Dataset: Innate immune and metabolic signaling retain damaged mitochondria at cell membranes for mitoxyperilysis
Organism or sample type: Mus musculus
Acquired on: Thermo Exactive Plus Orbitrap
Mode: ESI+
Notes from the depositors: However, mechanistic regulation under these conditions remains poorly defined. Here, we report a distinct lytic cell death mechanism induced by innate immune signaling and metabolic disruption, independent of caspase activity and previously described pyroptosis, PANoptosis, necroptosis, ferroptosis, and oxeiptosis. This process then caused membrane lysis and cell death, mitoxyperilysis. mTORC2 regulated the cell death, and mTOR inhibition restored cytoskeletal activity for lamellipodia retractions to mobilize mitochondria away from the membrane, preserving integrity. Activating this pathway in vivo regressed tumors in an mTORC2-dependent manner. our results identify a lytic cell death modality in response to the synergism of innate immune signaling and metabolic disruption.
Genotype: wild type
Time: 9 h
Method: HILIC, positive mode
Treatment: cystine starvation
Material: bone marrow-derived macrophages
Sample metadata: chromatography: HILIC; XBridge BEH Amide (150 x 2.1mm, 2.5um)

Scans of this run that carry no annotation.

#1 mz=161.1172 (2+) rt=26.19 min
strong (>30%): 87.0441 105.0700 119.0192 119.9675 133.0649
medium (5-30%): 72.0809 118.9674 119.0856 133.1013 137.0296

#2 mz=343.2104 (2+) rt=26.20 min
strong (>30%): 86.0600 263.1459
medium (5-30%): 74.0601 98.0601 110.0601 139.0027 157.0132 176.0918 221.1243 246.1195

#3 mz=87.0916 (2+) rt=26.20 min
strong (>30%): 70.0652 87.0917
medium (5-30%): 59.0494
weak (<5%): 59.0606 69.0336

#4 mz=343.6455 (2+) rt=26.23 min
strong (>30%): 86.0600 263.1458
medium (5-30%): 74.0600 98.0600 139.0026 157.0132 176.0917 221.1243 246.1194 264.1500

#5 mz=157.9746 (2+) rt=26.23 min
strong (>30%): 116.9719 152.9692
medium (5-30%): 57.9351 93.9559 98.9753 116.9858 131.9954 134.9586 134.9965
weak (<5%): 170.9798

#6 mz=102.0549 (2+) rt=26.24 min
strong (>30%): 56.0498
medium (5-30%): 57.0702 58.0735 60.0446 60.0810 74.0600 84.0444 102.0550
weak (<5%): 84.0808 85.0284

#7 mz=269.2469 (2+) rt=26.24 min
strong (>30%): 139.0026 157.0132
medium (5-30%): 57.0702 69.0700 81.0699 83.0855 95.0855 97.1012 111.0077 135.1168

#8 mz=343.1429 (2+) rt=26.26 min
strong (>30%): 86.0600 263.1459
medium (5-30%): 74.0600 98.0600 139.0026 157.0132 158.0812 176.0918 221.1243 246.1194

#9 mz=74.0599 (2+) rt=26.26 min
strong (>30%): 74.0600
medium (5-30%): 56.0498 57.0338

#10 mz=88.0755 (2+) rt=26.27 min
strong (>30%): 70.0652 88.0757
weak (<5%): 53.0389 56.0498 60.0447 71.0492 71.0686 72.9981

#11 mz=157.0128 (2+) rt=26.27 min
strong (>30%): 68.9972 69.0699 97.1013 111.0077 113.1073 139.0026
medium (5-30%): 83.0855 97.0649 111.0805 139.0755

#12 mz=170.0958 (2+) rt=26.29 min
strong (>30%): 170.0965
medium (5-30%): 92.0495 93.0573
weak (<5%): 111.0917 124.0064 124.0871 145.9665 163.9772

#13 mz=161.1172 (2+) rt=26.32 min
strong (>30%): 87.0441 119.0190 133.0648
medium (5-30%): 57.0702 105.0700 118.9674 119.0856 119.9674 133.1013 137.0296

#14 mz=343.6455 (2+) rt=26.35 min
strong (>30%): 86.0600 263.1459
medium (5-30%): 74.0600 98.0601 139.0026 157.0132 176.0918 221.1243 246.1194 264.1501

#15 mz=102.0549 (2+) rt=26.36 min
strong (>30%): 56.0498
medium (5-30%): 57.0702 58.0735 60.0447 60.0810 74.0600 84.0444 102.0550
weak (<5%): 58.0654 74.0965

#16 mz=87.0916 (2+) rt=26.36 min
strong (>30%): 70.0652 87.0917
medium (5-30%): 59.0494
weak (<5%): 59.0606 69.0336

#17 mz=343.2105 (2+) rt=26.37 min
strong (>30%): 86.0600 263.1459
medium (5-30%): 74.0600 98.0601 139.0026 157.0132 158.0812 176.0918 221.1243 246.1194

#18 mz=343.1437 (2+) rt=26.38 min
strong (>30%): 86.0600 263.1459
medium (5-30%): 74.0600 98.0601 139.0026 157.0132 158.0812 176.0918 221.1243 246.1194

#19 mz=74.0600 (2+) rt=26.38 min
strong (>30%): 74.0601
medium (5-30%): 56.0498 57.0338

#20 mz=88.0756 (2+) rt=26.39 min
strong (>30%): 70.0652 88.0757
weak (<5%): 60.0446 71.0492 71.0686 72.9981

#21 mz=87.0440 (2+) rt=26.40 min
strong (>30%): 70.0652 87.0441
medium (5-30%): 59.0494 59.0606
weak (<5%): 69.0336

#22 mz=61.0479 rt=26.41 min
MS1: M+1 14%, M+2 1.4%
strong (>30%): 61.0480
medium (5-30%): 61.0417

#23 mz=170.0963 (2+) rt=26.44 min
strong (>30%): 170.0965
medium (5-30%): 92.0495 93.0573
weak (<5%): 70.0652 111.0917 124.0062 124.0869 145.9666 163.9772

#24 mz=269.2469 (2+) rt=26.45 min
strong (>30%): 139.0027 157.0133
medium (5-30%): 57.0702 69.0700 81.0699 83.0855 95.0855 97.1012 111.0077 135.1168

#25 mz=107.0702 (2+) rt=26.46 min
strong (>30%): 89.0597
weak (<5%): 55.4187 58.7075 60.9618 61.9999 63.0443 71.7713 72.6160 83.5755 91.0542

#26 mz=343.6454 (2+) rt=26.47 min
strong (>30%): 86.0600 263.1459
medium (5-30%): 74.0601 98.0601 139.0026 157.0132 176.0918 221.1243 246.1194 264.1500

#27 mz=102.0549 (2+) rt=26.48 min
strong (>30%): 56.0498
medium (5-30%): 57.0702 58.0735 60.0446 60.0810 74.0601 84.0444 102.0550
weak (<5%): 84.0808 85.0283

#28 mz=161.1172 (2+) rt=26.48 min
strong (>30%): 87.0441 119.0190 133.0648
medium (5-30%): 72.0808 91.6209 105.0700 118.9674 119.0858 119.9676 133.1013

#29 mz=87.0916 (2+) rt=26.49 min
strong (>30%): 70.0652 87.0917
medium (5-30%): 59.0494
weak (<5%): 59.0606 69.0336

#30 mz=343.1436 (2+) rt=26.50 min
strong (>30%): 86.0600 263.1459
medium (5-30%): 74.0600 98.0600 139.0026 157.0132 158.0813 176.0918 221.1243 246.1194

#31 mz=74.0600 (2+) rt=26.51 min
strong (>30%): 74.0600
medium (5-30%): 56.0498 57.0338

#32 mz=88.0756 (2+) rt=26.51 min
strong (>30%): 70.0652 88.0757
weak (<5%): 53.0390 60.0446 71.0492 71.0686 72.9981

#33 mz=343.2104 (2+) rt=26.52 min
strong (>30%): 86.0600 263.1459
medium (5-30%): 74.0600 98.0600 139.0026 157.0132 158.0812 176.0918 221.1243 246.1194

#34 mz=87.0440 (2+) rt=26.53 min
strong (>30%): 70.0652 87.0441
medium (5-30%): 59.0494 59.0606
weak (<5%): 53.0390 69.0335

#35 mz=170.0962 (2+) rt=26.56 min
strong (>30%): 170.0964
medium (5-30%): 92.0494 93.0573
weak (<5%): 91.6223 111.0917 124.0064 145.9665 163.9770

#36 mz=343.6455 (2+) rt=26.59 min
strong (>30%): 86.0600 263.1459
medium (5-30%): 74.0600 98.0601 139.0026 157.0132 176.0918 221.1243 246.1194 264.1501

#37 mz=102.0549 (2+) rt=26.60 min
strong (>30%): 56.0498
medium (5-30%): 57.0702 58.0735 60.0446 60.0810 74.0601 84.0444 102.0550
weak (<5%): 84.0808 85.0285

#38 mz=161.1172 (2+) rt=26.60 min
strong (>30%): 87.0441 119.0189 119.9674 133.0648
medium (5-30%): 91.6216 105.0699 118.9675 119.0855 133.1013 155.9651

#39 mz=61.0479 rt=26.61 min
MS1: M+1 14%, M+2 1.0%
strong (>30%): 61.0480
medium (5-30%): 61.0417

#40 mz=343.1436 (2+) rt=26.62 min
strong (>30%): 86.0600 263.1459
medium (5-30%): 74.0600 98.0600 139.0026 157.0132 158.0812 176.0918 221.1243 246.1194

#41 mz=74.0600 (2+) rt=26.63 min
strong (>30%): 74.0601
medium (5-30%): 56.0498 57.0338

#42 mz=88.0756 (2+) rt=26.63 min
strong (>30%): 70.0652 88.0757
weak (<5%): 53.0389 56.0498 60.0447 71.0492 71.0686 72.9981

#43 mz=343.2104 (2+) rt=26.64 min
strong (>30%): 86.0600 263.1459
medium (5-30%): 74.0600 98.0600 139.0026 157.0132 158.0812 176.0918 221.1243 246.1193

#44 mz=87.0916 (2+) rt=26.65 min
strong (>30%): 70.0652 87.0917
medium (5-30%): 59.0494
weak (<5%): 53.0389 59.0606 69.0336

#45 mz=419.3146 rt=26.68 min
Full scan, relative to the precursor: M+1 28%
strong (>30%): 57.0702 71.0856 85.1012 149.0234

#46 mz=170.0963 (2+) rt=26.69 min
strong (>30%): 170.0964
medium (5-30%): 92.0495 93.0573
weak (<5%): 111.0916 124.0063 124.0874 145.9667 163.9772

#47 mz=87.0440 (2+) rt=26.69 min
strong (>30%): 70.0652 87.0441
medium (5-30%): 59.0494 59.0606
weak (<5%): 69.0336

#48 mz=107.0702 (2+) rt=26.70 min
strong (>30%): 89.0597
medium (5-30%): 63.0443 79.0543 91.0542
weak (<5%): 55.6091 57.4464 68.6657 72.0741 109.0376 119.0606

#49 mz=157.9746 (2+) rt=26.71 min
strong (>30%): 116.9719 152.9692
medium (5-30%): 57.9351 93.9559 98.9753 116.9859 131.9954 134.9586 134.9965 170.9798

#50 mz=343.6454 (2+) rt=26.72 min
strong (>30%): 86.0600 263.1459
medium (5-30%): 74.0600 98.0601 139.0026 157.0132 176.0918 221.1243 246.1194 264.1500

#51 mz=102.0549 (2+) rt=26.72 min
strong (>30%): 56.0498
medium (5-30%): 57.0702 58.0735 60.0446 60.0810 74.0601 84.0444 102.0550
weak (<5%): 84.0808 85.0285

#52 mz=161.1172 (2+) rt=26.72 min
strong (>30%): 87.0441 119.0192 133.0648
medium (5-30%): 72.0808 91.6210 105.0699 118.9674 119.0856 119.9673 133.1013

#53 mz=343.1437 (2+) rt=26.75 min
strong (>30%): 86.0600 263.1459
medium (5-30%): 74.0601 98.0601 110.0601 139.0027 157.0132 176.0918 221.1244 246.1194

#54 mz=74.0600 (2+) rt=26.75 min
strong (>30%): 74.0601
medium (5-30%): 56.0498 57.0338

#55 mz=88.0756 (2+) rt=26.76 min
strong (>30%): 70.0652 88.0757
weak (<5%): 60.0446 71.0492 71.0684 72.9981

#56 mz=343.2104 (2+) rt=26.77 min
strong (>30%): 86.0600 263.1459
medium (5-30%): 74.0600 98.0600 110.0601 139.0026 157.0132 176.0918 221.1243 246.1194

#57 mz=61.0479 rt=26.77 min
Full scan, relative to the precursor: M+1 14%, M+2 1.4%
strong (>30%): 61.0480
medium (5-30%): 61.0417

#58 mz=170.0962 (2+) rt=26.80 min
strong (>30%): 170.0965
medium (5-30%): 92.0495 93.0573
weak (<5%): 70.0652 111.0918 124.0063 124.0869 145.9666 163.9771

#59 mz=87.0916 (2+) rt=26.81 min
strong (>30%): 70.0652 87.0917
weak (<5%): 59.0494 59.0606 69.0336

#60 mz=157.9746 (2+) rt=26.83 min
strong (>30%): 116.9720 152.9693
medium (5-30%): 57.9351 93.9560 98.9754 116.9859 131.9955 134.9587 134.9965 170.9797
